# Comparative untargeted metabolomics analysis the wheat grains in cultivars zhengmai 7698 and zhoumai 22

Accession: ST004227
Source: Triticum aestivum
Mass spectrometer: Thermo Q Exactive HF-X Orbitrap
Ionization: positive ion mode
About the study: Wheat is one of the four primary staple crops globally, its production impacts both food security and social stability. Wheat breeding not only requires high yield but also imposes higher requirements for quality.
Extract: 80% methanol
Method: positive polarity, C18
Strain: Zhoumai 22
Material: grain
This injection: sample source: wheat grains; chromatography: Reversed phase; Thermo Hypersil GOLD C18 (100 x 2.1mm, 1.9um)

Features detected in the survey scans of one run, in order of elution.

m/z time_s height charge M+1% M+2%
189.9926 62 1.5e7 - - -
132.9585 62 1.3e7 - - -
227.9387 63 5.6e6 - - -
118.0866 64 1.2e7 1 6 3
177.9565 65 7.7e6 - - -
146.0354 68 2.7e7 1 12 6
152.9693 68 2.1e7 - - -
139.9515 68 2.1e7 - - -
253.9319 68 1.8e7 1 15 14
117.0399 68 1.4e7 1 15 16
167.9829 68 1.3e7 - - -
138.9537 68 1.2e7 - - -
121.9411 68 1.2e7 - - -
151.0452 68 1.1e7 - - -
267.9475 68 1.1e7 1 26 14
179.9829 68 1.0e7 - - -
263.9416 68 9.4e6 1 15 16
154.9648 68 9.4e6 - - -
160.0511 68 9.3e6 1 13 -
134.9588 68 9.1e6 - - -
165.0610 68 9.0e6 - - -
178.9851 68 7.9e6 - - -
123.0141 68 7.8e6 1 16 24
235.9467 68 7.8e6 1 22 17
133.9991 68 7.5e6 1 13 20
185.0661 68 7.4e6 1 13 12
131.0555 68 7.0e6 1 13 19
106.0045 68 6.9e6 - - -
161.9724 68 6.8e6 - - -
234.9237 68 5.8e6 - - -
193.9987 68 5.7e6 - - -
120.9432 68 5.6e6 - - -
249.9259 68 5.3e6 1 14 24
221.9310 68 5.2e6 1 18 17
140.9491 68 5.2e6 - - -
231.0352 68 5.1e6 - - -
252.9340 68 3.9e6 - - -
161.0660 68 2.4e7 1 3 16
137.0295 68 2.2e7 1 16 20
163.0452 68 2.0e7 1 12 16
135.9565 68 1.9e7 - - -
200.9733 68 1.8e7 - - -
165.0246 68 1.5e7 1 12 13
134.0354 68 1.3e7 1 10 -
114.9879 68 1.2e7 1 13 -
107.0012 68 1.0e7 - - -
102.0096 68 1.0e7 1 8 -
247.0151 68 8.9e6 1 28 30
161.0296 68 8.5e6 1 10 44
235.9213 68 8.4e6 - - -
129.0398 68 7.4e6 1 14 14
177.0610 68 6.8e6 1 11 14
214.9889 68 6.5e6 1 22 27
148.0510 68 6.4e6 - - -
261.0307 68 6.0e6 1 30 29
286.9586 68 5.3e6 - - -
249.9370 68 5.3e6 - - -
190.9889 68 5.1e6 1 21 65
259.0151 68 5.0e6 1 30 21
177.0246 68 5.0e6 - - -
202.9708 68 4.7e6 - - -
201.9739 68 4.6e6 - - -
151.0089 69 2.3e7 1 13 17
103.0063 69 1.2e7 - - -
216.9509 69 1.0e7 - - -
187.0818 69 7.8e6 1 10 17
234.9614 69 5.9e6 1 13 14
128.0250 69 5.6e6 - - -
148.0146 69 4.4e6 - - -
175.0453 69 3.9e6 - - -
148.9760 69 5.1e6 - - -
161.0123 69 4.8e6 - - -
116.9862 70 1.5e7 - - -
102.9707 70 1.2e7 - - -
120.9812 70 9.4e6 - - -
161.1286 71 1.4e7 1 8 -
126.0915 71 7.2e6 - - -
133.0972 71 4.4e6 - - -
131.1292 71 1.6e7 - - -
309.1657 71 4.3e6 - - -
236.9050 73 1.3e7 1 12 27
404.8277 73 9.2e6 - - -
156.0422 73 5.0e6 - - -
406.8255 73 4.0e6 - - -
355.8144 73 3.8e6 - - -
223.0247 73 1.4e7 - - -
336.8438 73 1.3e7 - - -
488.7892 73 1.1e7 1 20 54
572.7508 73 5.2e6 - - -
390.9474 73 5.0e6 - - -
237.0404 73 4.5e6 - - -
354.8164 73 3.9e6 - - -
656.7124 73 3.7e6 - - -
442.7961 74 2.7e7 1 6 36
610.7189 74 1.5e7 1 7 46
358.8348 74 1.3e7 - - -
794.6153 74 1.1e7 1 49 97
694.6802 74 9.0e6 - - -
190.9121 74 8.2e6 - - -
964.5359 74 7.6e6 - - -
